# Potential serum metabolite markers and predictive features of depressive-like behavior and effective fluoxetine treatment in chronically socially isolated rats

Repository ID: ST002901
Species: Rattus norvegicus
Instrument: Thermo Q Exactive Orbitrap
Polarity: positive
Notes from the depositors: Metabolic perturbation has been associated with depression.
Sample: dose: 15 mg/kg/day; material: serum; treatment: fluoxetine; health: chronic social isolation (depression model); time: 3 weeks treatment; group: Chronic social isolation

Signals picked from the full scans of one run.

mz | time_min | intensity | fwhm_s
130.1588 | 23.56 | 5.4e5 | 53
84.0572 | 23.56 | 4.1e5 | 66
130.0860 | 23.56 | 3.5e5 | 76
83.0627 | 23.56 | 3.4e5 | 26
114.0911 | 23.56 | 3.2e5 | 125
88.0391 | 23.56 | 2.8e5 | 125
141.1132 | 23.56 | 2.7e5 | 36
124.0391 | 23.56 | 2.0e5 | 544
168.1227 | 23.56 | 1.6e5 | 495
393.2965 | 23.56 | 9.3e4 | 125
239.0967 | 23.56 | 4.6e4 | 119
174.0814 | 23.56 | 2.2e4 | 162
270.9768 | 23.56 | 2.0e4 | 125
105.0421 | 23.61 | 8.7e5 | 79
132.1016 | 23.61 | 6.0e5 | 26
135.0025 | 23.61 | 1.2e5 | 218
236.0831 | 23.61 | 5.3e4 | 452
190.0705 | 23.61 | 3.2e4 | 26
376.3197 | 23.61 | 2.3e4 | 168
180.0441 | 23.61 | 2.2e4 | 73
106.0860 | 23.61 | 2.1e4 | 455
238.1184 | 23.61 | 2.1e4 | 16
61.0398 | 23.67 | 1.3e6 | 99
83.0740 | 23.67 | 2.3e4 | 33
123.0913 | 23.72 | 2.1e4 | 228
60.0558 | 23.78 | 2.9e5 | 30
141.1131 | 23.94 | 2.5e5 | 23
83.0516 | 24.00 | 5.7e4 | 27
118.0860 | 24.05 | 1.2e6 | 36
64.0159 | 24.05 | 8.3e5 | 20
90.0912 | 24.05 | 6.2e5 | 40
232.1116 | 24.05 | 6.7e4 | 125
238.0822 | 24.05 | 2.3e4 | 36
102.0548 | 24.11 | 2.6e5 | 30
83.0404 | 24.11 | 3.7e4 | 53
61.0285 | 24.22 | 1.9e5 | 112
194.9747 | 24.22 | 1.3e5 | 27
130.0496 | 24.22 | 2.7e4 | 73
146.9892 | 24.22 | 2.1e4 | 27
190.9789 | 24.28 | 3.2e5 | 30
204.9945 | 24.28 | 8.0e4 | 30
206.9914 | 24.28 | 5.7e4 | 27
83.0394 | 24.28 | 4.6e4 | 53
208.9903 | 24.28 | 3.0e4 | 33
172.0576 | 24.28 | 2.3e4 | 122
193.1431 | 24.28 | 2.1e4 | 46
124.0823 | 24.28 | 2.1e4 | 293
141.1132 | 24.33 | 2.6e5 | 60
81.0476 | 24.33 | 2.5e4 | 27
61.0398 | 24.39 | 1.3e6 | 73
84.0572 | 24.39 | 4.2e5 | 26
60.0558 | 24.39 | 3.2e5 | 46
250.1769 | 24.39 | 5.3e4 | 410
123.0550 | 24.55 | 6.4e5 | 13
138.9950 | 24.55 | 5.2e5 | 13
224.0111 | 24.55 | 4.3e5 | 17
139.9876 | 24.55 | 3.7e5 | 13
184.9852 | 24.55 | 2.6e5 | 13
199.0008 | 24.55 | 2.4e5 | 13
181.0140 | 24.55 | 2.4e5 | 13
110.0198 | 24.55 | 2.0e5 | 13
180.0215 | 24.55 | 1.8e5 | 13
141.9830 | 24.55 | 1.5e5 | 13
169.9769 | 24.55 | 1.3e5 | 13
155.9735 | 24.55 | 1.1e5 | 17
186.9805 | 24.55 | 1.1e5 | 13
195.0051 | 24.55 | 8.8e4 | 13
200.9961 | 24.55 | 8.7e4 | 13
183.0095 | 24.55 | 8.4e4 | 13
137.9871 | 24.55 | 8.3e4 | 13
157.0056 | 24.55 | 8.1e4 | 13
152.9946 | 24.55 | 6.8e4 | 13
238.0266 | 24.55 | 6.2e4 | 13
228.0070 | 24.55 | 4.6e4 | 13
111.9842 | 24.55 | 4.4e4 | 13
83.0400 | 24.55 | 4.1e4 | 53
179.0137 | 24.55 | 4.0e4 | 10
147.9833 | 24.55 | 3.4e4 | 23
167.9982 | 24.55 | 3.2e4 | 46
83.0576 | 24.61 | 4.3e5 | 63
60.0558 | 24.66 | 2.1e5 | 23
118.0860 | 24.72 | 1.1e6 | 16
83.0520 | 24.72 | 7.6e4 | 66
83.0692 | 24.72 | 4.8e4 | 23
174.1121 | 24.72 | 2.2e4 | 63
75.0570 | 24.72 | 2.1e4 | 142
64.0159 | 24.83 | 8.7e5 | 46
105.0421 | 24.83 | 8.6e5 | 26
84.0572 | 24.83 | 4.6e5 | 16
103.0581 | 24.83 | 2.1e4 | 26
109.5213 | 24.83 | 2.1e4 | 46
118.0860 | 24.93 | 1.1e6 | 16
123.0550 | 24.93 | 6.4e5 | 23
181.9878 | 24.93 | 3.8e5 | 46
88.0391 | 24.93 | 3.0e5 | 39
141.1131 | 24.93 | 2.3e5 | 20
196.0036 | 24.93 | 1.4e5 | 36
223.0143 | 24.93 | 3.1e4 | 46
153.9930 | 24.99 | 7.4e4 | 43
137.9981 | 24.99 | 7.0e4 | 43
